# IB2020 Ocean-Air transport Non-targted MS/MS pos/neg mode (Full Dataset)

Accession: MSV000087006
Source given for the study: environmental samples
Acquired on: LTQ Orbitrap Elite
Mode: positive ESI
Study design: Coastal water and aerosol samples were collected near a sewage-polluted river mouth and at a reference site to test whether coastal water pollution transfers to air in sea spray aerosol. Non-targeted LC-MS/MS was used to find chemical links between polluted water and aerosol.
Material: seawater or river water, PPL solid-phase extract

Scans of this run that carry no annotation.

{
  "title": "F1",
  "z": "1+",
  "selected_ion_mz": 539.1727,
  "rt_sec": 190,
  "ions": [[419.223, 2], [420.226, 1], [539.171, 100]]
}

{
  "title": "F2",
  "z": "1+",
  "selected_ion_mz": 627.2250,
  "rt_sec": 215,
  "ions": [[507.274, 4], [508.277, 1], [627.224, 100]]
}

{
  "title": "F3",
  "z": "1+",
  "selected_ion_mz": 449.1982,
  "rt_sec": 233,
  "ions": [[363.158, 1], [387.138, 1], [391.192, 4], [405.148, 1], [431.123, 1], [431.183, 1], [432.160, 1], [449.192, 100]]
}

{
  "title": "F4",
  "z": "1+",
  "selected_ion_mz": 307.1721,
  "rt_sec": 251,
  "ions": [[185.136, 100], [186.139, 8], [307.172, 73]]
}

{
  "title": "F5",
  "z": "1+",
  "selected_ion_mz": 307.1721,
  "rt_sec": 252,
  "ions": [[185.136, 100], [186.139, 8], [307.172, 80]]
}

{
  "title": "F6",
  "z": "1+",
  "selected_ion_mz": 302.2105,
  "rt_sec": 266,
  "ions": [[300.092, 11], [302.209, 100]]
}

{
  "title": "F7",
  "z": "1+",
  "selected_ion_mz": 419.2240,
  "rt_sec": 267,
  "ions": [[281.116, 1], [285.148, 1], [313.144, 1], [327.161, 1], [331.152, 1], [337.145, 1], [341.139, 1], [347.166, 7], [355.156, 2], [357.169, 1], [361.183, 1], [373.170, 2], [375.138, 2], [383.149, 1], [387.152, 1], [401.113, 2], [401.163, 5], [419.224, 100]]
}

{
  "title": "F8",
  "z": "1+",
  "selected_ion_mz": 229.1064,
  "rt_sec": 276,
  "ions": [[155.085, 21], [157.101, 29], [169.101, 39], [173.095, 34], [183.080, 27], [183.116, 100], [185.096, 24], [185.132, 26], [187.074, 35], [187.111, 61], [198.078, 45], [201.054, 33], [201.089, 88], [201.126, 84], [202.086, 42], [211.073, 27], [211.111, 69], [214.158, 28]]
}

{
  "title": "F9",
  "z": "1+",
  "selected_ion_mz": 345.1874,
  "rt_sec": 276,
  "ions": [[149.096, 1], [273.130, 2], [299.101, 1], [345.186, 100]]
}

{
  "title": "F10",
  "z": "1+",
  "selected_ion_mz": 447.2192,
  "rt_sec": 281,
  "ions": [[146.081, 1], [341.139, 1], [367.169, 3], [383.150, 1], [385.161, 1], [401.162, 1], [403.171, 1], [415.139, 1], [429.149, 2], [429.192, 1], [447.215, 100]]
}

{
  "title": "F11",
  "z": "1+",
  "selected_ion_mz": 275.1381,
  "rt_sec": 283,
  "ions": [[93.069, 2], [108.080, 3], [110.059, 1], [136.075, 29], [138.054, 1], [152.070, 15], [166.086, 1], [187.111, 1], [201.127, 2], [215.104, 2], [229.083, 1], [229.120, 4], [230.116, 2], [247.145, 8], [257.127, 3], [257.154, 2], [258.111, 5], [275.139, 100]]
}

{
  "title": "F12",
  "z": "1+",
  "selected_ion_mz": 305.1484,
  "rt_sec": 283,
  "ions": [[150.054, 4], [151.075, 3], [207.137, 6], [217.120, 4], [228.101, 3], [231.135, 3], [241.120, 5], [242.117, 7], [245.129, 36], [259.136, 9], [270.111, 6], [273.123, 5], [277.154, 5], [287.092, 3], [287.138, 100], [287.162, 7], [288.121, 4], [288.143, 4]]
}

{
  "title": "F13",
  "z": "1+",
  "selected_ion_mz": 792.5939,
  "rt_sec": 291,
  "ions": [[209.164, 27], [210.167, 4], [322.247, 38], [323.253, 10], [341.244, 5], [435.331, 16], [436.334, 6], [548.413, 9], [549.417, 6], [792.592, 100]]
}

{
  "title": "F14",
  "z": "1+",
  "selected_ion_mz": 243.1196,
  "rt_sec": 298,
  "ions": [[243.082, 16], [243.118, 100], [243.176, 18]]
}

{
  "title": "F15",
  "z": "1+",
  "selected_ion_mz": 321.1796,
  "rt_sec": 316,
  "ions": [[108.080, 11], [126.091, 35], [150.091, 47], [168.101, 100], [178.085, 67], [196.096, 35], [233.166, 6], [243.137, 6], [247.107, 9], [257.152, 7], [261.108, 10], [261.162, 8], [275.127, 6], [275.175, 46], [285.151, 6], [289.117, 9], [293.184, 9], [303.168, 28]]
}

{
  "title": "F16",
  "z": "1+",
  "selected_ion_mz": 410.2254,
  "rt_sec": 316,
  "ions": [[154.086, 1], [310.173, 1], [372.252, 1], [373.255, 1], [410.226, 100]]
}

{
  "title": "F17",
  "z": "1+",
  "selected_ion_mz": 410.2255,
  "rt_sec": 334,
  "ions": [[129.027, 1], [154.085, 2], [236.163, 1], [310.173, 1], [372.251, 1], [410.225, 100]]
}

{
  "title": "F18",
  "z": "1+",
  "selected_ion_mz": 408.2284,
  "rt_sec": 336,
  "ions": [[69.557, 4], [206.488, 4], [408.227, 100]]
}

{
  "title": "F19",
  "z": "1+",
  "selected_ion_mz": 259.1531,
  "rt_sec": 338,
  "ions": [[67.054, 3], [83.085, 6], [93.069, 3], [97.100, 36], [107.085, 15], [109.100, 4], [125.095, 100], [135.080, 17], [143.106, 5], [153.090, 18], [157.121, 10], [171.101, 27], [185.116, 7], [189.111, 54], [203.127, 55], [213.127, 5], [241.122, 7], [259.151, 58]]
}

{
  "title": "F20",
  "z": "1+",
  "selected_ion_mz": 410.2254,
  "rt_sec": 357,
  "ions": [[154.086, 1], [164.106, 1], [208.132, 1], [310.173, 1], [372.252, 1], [380.215, 1], [410.226, 100]]
}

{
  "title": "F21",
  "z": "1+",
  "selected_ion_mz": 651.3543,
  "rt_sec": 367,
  "ions": [[94.124, 4], [184.226, 4], [189.178, 5], [249.984, 4], [389.207, 5], [390.674, 4], [410.239, 5], [411.056, 5], [420.113, 4], [426.225, 4], [475.210, 4], [582.767, 4], [600.956, 4], [601.936, 6], [619.314, 5], [633.285, 5], [642.950, 4], [651.361, 100]]
}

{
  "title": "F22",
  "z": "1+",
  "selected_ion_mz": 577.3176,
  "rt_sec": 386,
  "ions": [[560.354, 1], [577.317, 100]]
}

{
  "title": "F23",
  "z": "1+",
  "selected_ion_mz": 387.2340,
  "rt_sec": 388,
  "ions": [[285.147, 1], [287.145, 19], [295.167, 1], [299.164, 1], [313.178, 1], [323.163, 1], [323.199, 1], [325.177, 1], [327.128, 1], [327.162, 1], [341.174, 2], [341.210, 2], [343.151, 1], [343.187, 1], [351.190, 1], [369.169, 3], [369.202, 3], [387.235, 100]]
}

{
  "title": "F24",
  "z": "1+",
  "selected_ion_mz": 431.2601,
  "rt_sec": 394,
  "ions": [[133.100, 1], [273.220, 1], [275.109, 1], [307.166, 1], [325.176, 1], [331.170, 1], [367.188, 1], [369.202, 1], [385.199, 1], [387.175, 1], [387.211, 1], [395.181, 1], [399.180, 1], [413.190, 2], [413.239, 1], [431.261, 100]]
}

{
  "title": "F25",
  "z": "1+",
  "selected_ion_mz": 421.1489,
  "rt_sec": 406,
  "ions": [[109.101, 5], [163.075, 5], [183.062, 8], [211.057, 100], [227.052, 5], [291.013, 36], [345.165, 7], [359.180, 5], [359.218, 5], [361.162, 5], [361.197, 6], [377.193, 7], [385.160, 6], [385.201, 5], [389.154, 10], [389.193, 5], [403.170, 7], [403.212, 10]]
}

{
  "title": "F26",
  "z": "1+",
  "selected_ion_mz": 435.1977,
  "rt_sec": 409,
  "ions": [[109.101, 39], [123.080, 40], [127.075, 39], [135.080, 36], [143.086, 36], [159.116, 44], [167.106, 37], [189.091, 36], [191.106, 40], [284.245, 39], [322.247, 45], [347.219, 41], [359.182, 40], [375.177, 50], [399.177, 41], [403.169, 81], [417.183, 100], [417.225, 46]]
}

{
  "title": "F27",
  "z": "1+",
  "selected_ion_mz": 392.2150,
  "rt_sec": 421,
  "ions": [[164.106, 1], [354.241, 2], [355.244, 1], [392.215, 100]]
}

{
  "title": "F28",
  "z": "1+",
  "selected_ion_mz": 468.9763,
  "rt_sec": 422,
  "ions": [[169.012, 5], [174.067, 12], [175.074, 5], [186.015, 2], [300.970, 1], [324.062, 1], [326.950, 1], [327.047, 1], [342.071, 1], [468.975, 100]]
}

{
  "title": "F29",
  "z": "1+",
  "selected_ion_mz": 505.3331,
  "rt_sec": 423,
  "ions": [[349.181, 100], [350.185, 15]]
}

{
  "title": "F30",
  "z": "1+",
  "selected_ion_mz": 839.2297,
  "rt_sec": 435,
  "ions": [[347.093, 4], [387.213, 4], [549.264, 45], [550.266, 10], [711.315, 100], [712.319, 24]]
}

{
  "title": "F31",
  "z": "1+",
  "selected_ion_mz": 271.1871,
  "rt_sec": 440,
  "ions": [[183.114, 1], [197.131, 1], [211.111, 1], [211.147, 1], [213.125, 1], [215.105, 1], [225.127, 1], [225.163, 1], [229.120, 1], [229.157, 1], [240.231, 11], [243.100, 1], [243.135, 1], [243.173, 1], [253.121, 1], [253.157, 2], [254.246, 2], [271.188, 100]]
}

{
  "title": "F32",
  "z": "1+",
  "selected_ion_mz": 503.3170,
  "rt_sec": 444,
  "ions": [[502.306, 1], [503.215, 16], [503.317, 100]]
}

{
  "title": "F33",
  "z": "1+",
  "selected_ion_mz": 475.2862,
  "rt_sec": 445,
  "ions": [[81.069, 49], [95.085, 31], [107.085, 34], [109.100, 48], [119.085, 31], [121.100, 33], [135.079, 46], [136.999, 56], [145.101, 31], [149.095, 37], [155.009, 100], [159.116, 31], [319.136, 31], [339.285, 35], [347.180, 31], [415.205, 31], [443.201, 34], [457.214, 77]]
}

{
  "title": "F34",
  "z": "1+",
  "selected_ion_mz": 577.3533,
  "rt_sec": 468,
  "ions": [[104.106, 1], [439.164, 1], [505.332, 27], [506.334, 5], [577.348, 100]]
}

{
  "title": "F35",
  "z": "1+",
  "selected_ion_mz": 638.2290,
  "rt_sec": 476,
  "ions": [[86.096, 4], [104.106, 19], [125.000, 3], [184.072, 100], [236.148, 8], [492.333, 8], [510.339, 21]]
}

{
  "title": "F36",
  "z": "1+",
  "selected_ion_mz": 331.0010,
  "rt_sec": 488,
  "ions": [[98.983, 100], [100.988, 3], [174.991, 8], [176.988, 16]]
}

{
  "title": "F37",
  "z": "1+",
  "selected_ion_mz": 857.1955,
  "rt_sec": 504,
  "ions": [[347.093, 8], [363.085, 2], [365.104, 6], [421.129, 5], [519.164, 6], [531.253, 32], [533.268, 7], [559.196, 3], [599.226, 3], [693.305, 100], [693.454, 4], [695.321, 25]]
}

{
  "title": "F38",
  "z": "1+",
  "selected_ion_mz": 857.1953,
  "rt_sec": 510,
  "ions": [[347.093, 8], [363.087, 3], [365.103, 4], [421.129, 3], [519.166, 6], [531.254, 29], [532.257, 9], [533.268, 7], [534.272, 2], [559.195, 4], [693.305, 100], [694.309, 43], [695.321, 25], [696.325, 10]]
}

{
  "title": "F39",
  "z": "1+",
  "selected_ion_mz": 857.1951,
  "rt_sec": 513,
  "ions": [[119.949, 4], [129.142, 4], [138.030, 4], [140.885, 3], [155.815, 3], [216.042, 3], [255.227, 3], [347.095, 9], [365.104, 7], [421.260, 4], [454.109, 3], [531.253, 25], [565.350, 9], [570.018, 4], [599.374, 4], [681.035, 4], [693.305, 100], [695.313, 22]]
}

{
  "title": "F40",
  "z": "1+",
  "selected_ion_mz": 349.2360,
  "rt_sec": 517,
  "ions": [[121.100, 10], [133.100, 12], [135.116, 10], [145.100, 12], [159.116, 18], [161.131, 11], [173.132, 24], [175.148, 9], [183.115, 10], [201.126, 9], [213.163, 13], [215.178, 71], [229.194, 45], [239.178, 39], [257.189, 95], [275.199, 30], [331.223, 10], [349.233, 100]]
}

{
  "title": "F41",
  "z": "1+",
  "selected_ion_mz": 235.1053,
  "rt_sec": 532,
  "ions": [[111.053, 20], [151.038, 52], [152.042, 3], [235.105, 100]]
}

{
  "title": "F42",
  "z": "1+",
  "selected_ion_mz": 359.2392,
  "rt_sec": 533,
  "ions": [[109.101, 1], [121.101, 1], [133.101, 1], [153.091, 1], [161.132, 1], [251.089, 2], [299.165, 1], [301.140, 1], [313.216, 1], [323.200, 1], [327.157, 1], [327.193, 1], [341.174, 2], [341.211, 2], [359.241, 100]]
}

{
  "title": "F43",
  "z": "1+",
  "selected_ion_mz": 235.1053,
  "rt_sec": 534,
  "ions": [[111.053, 17], [151.038, 46], [152.042, 1], [235.105, 100]]
}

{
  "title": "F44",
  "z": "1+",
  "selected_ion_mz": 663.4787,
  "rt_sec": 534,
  "ions": [[68.990, 1], [104.107, 1], [135.034, 1], [172.012, 1], [184.073, 2], [227.083, 1], [261.243, 1], [311.270, 1], [323.063, 1], [352.896, 1], [408.105, 1], [484.523, 1], [535.324, 1], [535.392, 2], [545.756, 1], [575.549, 1], [580.752, 1], [663.476, 100]]
}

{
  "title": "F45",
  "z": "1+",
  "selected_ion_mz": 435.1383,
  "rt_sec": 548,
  "ions": [[243.046, 4], [257.062, 3], [371.094, 3], [389.106, 27], [394.110, 15], [407.116, 20], [412.122, 100], [430.133, 19], [435.136, 14]]
}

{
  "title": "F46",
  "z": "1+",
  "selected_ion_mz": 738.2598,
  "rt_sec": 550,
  "ions": [[104.106, 2], [132.101, 5], [190.106, 2], [192.122, 4], [320.167, 2], [400.230, 6], [440.261, 6], [480.292, 5], [574.370, 100], [575.373, 18], [576.386, 35], [577.391, 6], [610.345, 5], [738.256, 4]]
}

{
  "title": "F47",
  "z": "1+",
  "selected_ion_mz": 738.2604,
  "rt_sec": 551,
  "ions": [[104.106, 3], [132.101, 10], [190.107, 3], [192.122, 6], [248.148, 3], [320.169, 3], [360.200, 2], [400.231, 7], [440.262, 5], [480.293, 4], [574.371, 100], [575.374, 43], [576.385, 37], [577.389, 14], [578.392, 2], [610.347, 3], [738.258, 3]]
}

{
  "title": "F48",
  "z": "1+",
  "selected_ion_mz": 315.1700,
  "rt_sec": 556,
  "ions": [[114.961, 2], [115.967, 3], [116.973, 3], [154.108, 53], [155.112, 4], [170.085, 92], [171.089, 6], [181.086, 2], [186.164, 4], [315.170, 100]]
}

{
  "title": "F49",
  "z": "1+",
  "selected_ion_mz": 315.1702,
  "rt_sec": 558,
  "ions": [[115.967, 2], [116.973, 3], [154.108, 37], [155.111, 2], [170.085, 70], [171.088, 4], [181.086, 2], [186.164, 3], [283.113, 1], [315.170, 100]]
}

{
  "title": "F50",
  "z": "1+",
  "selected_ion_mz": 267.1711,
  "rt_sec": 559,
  "ions": [[95.084, 3], [98.983, 50], [137.094, 3], [155.046, 5], [155.069, 20], [193.122, 10], [207.116, 3], [211.132, 100], [221.131, 4], [225.127, 6], [225.162, 3], [235.131, 3], [239.142, 5], [239.178, 4], [249.129, 5], [249.163, 4], [249.182, 4], [267.173, 71]]
}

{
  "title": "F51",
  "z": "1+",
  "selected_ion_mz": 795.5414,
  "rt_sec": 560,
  "ions": [[86.971, 1], [104.107, 1], [181.807, 1], [184.073, 2], [795.539, 100]]
}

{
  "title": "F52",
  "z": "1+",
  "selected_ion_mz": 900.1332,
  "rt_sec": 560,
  "ions": [[59.958, 3], [82.031, 4], [132.101, 9], [320.168, 7], [361.205, 3], [400.230, 13], [440.260, 6], [494.304, 5], [504.290, 5], [572.355, 100], [573.357, 5], [574.370, 82], [576.381, 8], [608.331, 6], [610.339, 8], [736.235, 7], [738.243, 8], [781.411, 4]]
}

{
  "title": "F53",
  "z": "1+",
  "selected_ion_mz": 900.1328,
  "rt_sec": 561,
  "ions": [[132.101, 21], [190.106, 9], [192.122, 7], [320.169, 7], [360.200, 6], [400.231, 12], [494.309, 7], [572.355, 100], [573.358, 57], [574.370, 87], [575.374, 47], [576.385, 9], [608.333, 10], [609.335, 6], [610.348, 6], [736.241, 13], [737.245, 6], [738.257, 8]]
}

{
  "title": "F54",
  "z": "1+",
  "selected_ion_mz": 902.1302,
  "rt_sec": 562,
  "ions": [[132.101, 17], [190.107, 7], [192.122, 6], [248.147, 4], [320.169, 8], [360.199, 5], [400.231, 10], [440.262, 4], [494.308, 8], [572.355, 100], [573.361, 7], [574.369, 96], [576.380, 19], [608.330, 5], [610.337, 9], [612.345, 4], [736.241, 6], [738.247, 10]]
}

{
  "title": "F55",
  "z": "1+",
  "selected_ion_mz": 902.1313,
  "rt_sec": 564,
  "ions": [[132.101, 15], [190.106, 9], [192.122, 5], [248.148, 5], [320.168, 7], [400.230, 7], [440.261, 4], [494.309, 9], [572.355, 97], [573.360, 10], [574.369, 100], [575.374, 6], [576.381, 19], [608.333, 5], [610.335, 9], [612.346, 5], [736.246, 5], [738.247, 9]]
}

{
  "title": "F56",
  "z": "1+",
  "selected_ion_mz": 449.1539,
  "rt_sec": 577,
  "ions": [[145.097, 3], [157.097, 4], [215.082, 7], [215.178, 3], [253.194, 16], [257.062, 3], [271.204, 29], [283.240, 3], [365.086, 2], [383.095, 4], [385.110, 3], [403.121, 38], [408.126, 14], [421.132, 25], [426.137, 100], [431.261, 3], [444.148, 19], [449.154, 16]]
}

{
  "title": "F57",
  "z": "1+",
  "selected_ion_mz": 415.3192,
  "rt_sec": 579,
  "ions": [[89.059, 10], [109.100, 14], [127.111, 23], [135.116, 13], [145.101, 10], [147.116, 10], [157.100, 17], [159.115, 11], [181.121, 28], [215.178, 28], [233.189, 18], [253.193, 68], [255.209, 9], [271.204, 100], [273.219, 11], [283.240, 28], [379.297, 20], [397.308, 55]]
}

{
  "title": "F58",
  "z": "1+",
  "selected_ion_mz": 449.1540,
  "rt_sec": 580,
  "ions": [[383.095, 3], [385.111, 4], [403.121, 35], [408.126, 12], [421.132, 29], [426.137, 100], [444.148, 20], [449.152, 16]]
}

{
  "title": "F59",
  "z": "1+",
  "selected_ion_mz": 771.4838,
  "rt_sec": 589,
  "ions": [[184.072, 3], [771.481, 100]]
}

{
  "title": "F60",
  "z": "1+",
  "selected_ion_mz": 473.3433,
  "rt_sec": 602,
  "ions": [[473.284, 13], [473.342, 100]]
}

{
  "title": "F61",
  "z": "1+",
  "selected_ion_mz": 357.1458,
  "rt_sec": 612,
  "ions": [[95.085, 1], [109.101, 1], [123.116, 1], [135.116, 1], [147.115, 1], [175.147, 1], [247.167, 1], [261.184, 1], [339.228, 1], [339.264, 1], [357.145, 100]]
}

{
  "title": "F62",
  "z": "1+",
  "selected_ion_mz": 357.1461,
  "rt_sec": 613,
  "ions": [[73.046, 2], [75.043, 1], [81.069, 1], [91.057, 7], [92.056, 1], [92.060, 1], [93.053, 2], [114.073, 2], [123.116, 1], [147.116, 1], [270.974, 2], [285.008, 3], [286.009, 2], [287.005, 11], [305.017, 2], [339.229, 1], [357.145, 100]]
}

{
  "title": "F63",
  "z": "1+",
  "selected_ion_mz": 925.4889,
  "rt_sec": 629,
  "ions": [[82.924, 4], [133.100, 6], [184.073, 4], [189.162, 6], [305.208, 7], [347.094, 26], [365.101, 9], [371.163, 6], [405.135, 24], [487.350, 4], [489.244, 34], [515.256, 12], [651.295, 100], [675.769, 4], [677.308, 26], [688.125, 4], [763.423, 13], [925.487, 75]]
}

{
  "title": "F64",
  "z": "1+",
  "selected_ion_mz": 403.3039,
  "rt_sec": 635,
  "ions": [[81.069, 11], [95.085, 19], [97.100, 8], [107.084, 10], [109.101, 22], [123.116, 22], [133.100, 9], [135.116, 10], [137.131, 8], [149.131, 10], [157.100, 9], [239.143, 10], [245.130, 10], [261.125, 8], [263.143, 19], [265.156, 9], [315.172, 9], [403.299, 100]]
}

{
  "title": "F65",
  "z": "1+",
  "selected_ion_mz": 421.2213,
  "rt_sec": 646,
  "ions": [[281.038, 11], [341.265, 100], [351.116, 12], [403.293, 2]]
}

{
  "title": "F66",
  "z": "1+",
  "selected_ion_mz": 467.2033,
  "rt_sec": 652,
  "ions": [[81.069, 2], [95.085, 3], [109.100, 5], [119.085, 2], [131.085, 2], [133.100, 2], [145.100, 2], [198.964, 38], [242.953, 29], [248.084, 2], [303.192, 2], [311.088, 51], [355.078, 100], [397.152, 2], [444.150, 3], [467.202, 100]]
}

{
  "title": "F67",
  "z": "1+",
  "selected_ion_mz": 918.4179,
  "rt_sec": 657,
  "ions": [[95.015, 4], [118.030, 3], [228.930, 3], [290.929, 5], [295.934, 3], [331.300, 6], [336.912, 10], [354.924, 27], [357.316, 3], [370.918, 4], [372.934, 16], [377.940, 3], [403.053, 3], [434.880, 100], [452.891, 65], [457.895, 12], [470.898, 5], [475.905, 10]]
}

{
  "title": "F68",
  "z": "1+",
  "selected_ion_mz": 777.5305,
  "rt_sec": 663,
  "ions": [[367.280, 50], [368.283, 10], [697.573, 100], [698.576, 60], [777.529, 6]]
}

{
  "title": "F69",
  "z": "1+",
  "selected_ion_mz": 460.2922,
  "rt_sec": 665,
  "ions": [[50.957, 32], [70.914, 32], [89.059, 100], [98.004, 40], [111.009, 39], [118.118, 38], [121.901, 44], [133.085, 72], [166.816, 36], [206.189, 41], [229.808, 47], [372.039, 39], [445.269, 58]]
}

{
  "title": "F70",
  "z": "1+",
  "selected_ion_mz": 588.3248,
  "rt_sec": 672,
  "ions": [[56.000, 45], [58.079, 55], [59.025, 46], [59.968, 48], [69.974, 58], [79.031, 51], [82.985, 61], [98.109, 61], [119.883, 100], [202.071, 63], [218.813, 53], [219.058, 53], [279.257, 63], [415.365, 62], [496.266, 89], [506.007, 58]]
}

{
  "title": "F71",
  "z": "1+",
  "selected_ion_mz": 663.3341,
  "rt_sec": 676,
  "ions": [[543.383, 3], [544.387, 1], [663.332, 100]]
}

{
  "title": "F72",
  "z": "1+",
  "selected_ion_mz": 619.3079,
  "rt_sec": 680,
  "ions": [[349.162, 1], [363.177, 1], [447.305, 1], [461.317, 1], [467.365, 1], [489.353, 2], [499.357, 3], [500.364, 1], [539.342, 1], [619.306, 100]]
}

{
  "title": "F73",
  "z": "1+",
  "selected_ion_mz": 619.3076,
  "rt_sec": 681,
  "ions": [[95.085, 1], [153.052, 1], [349.161, 1], [489.349, 1], [499.357, 4], [500.359, 1], [619.306, 100]]
}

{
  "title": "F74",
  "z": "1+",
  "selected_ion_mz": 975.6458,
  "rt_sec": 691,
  "ions": [[299.108, 10], [331.270, 14], [365.193, 3], [377.276, 3], [469.239, 24], [487.383, 3], [529.394, 100], [639.365, 10], [699.524, 55], [785.561, 12], [871.591, 7], [975.643, 35]]
}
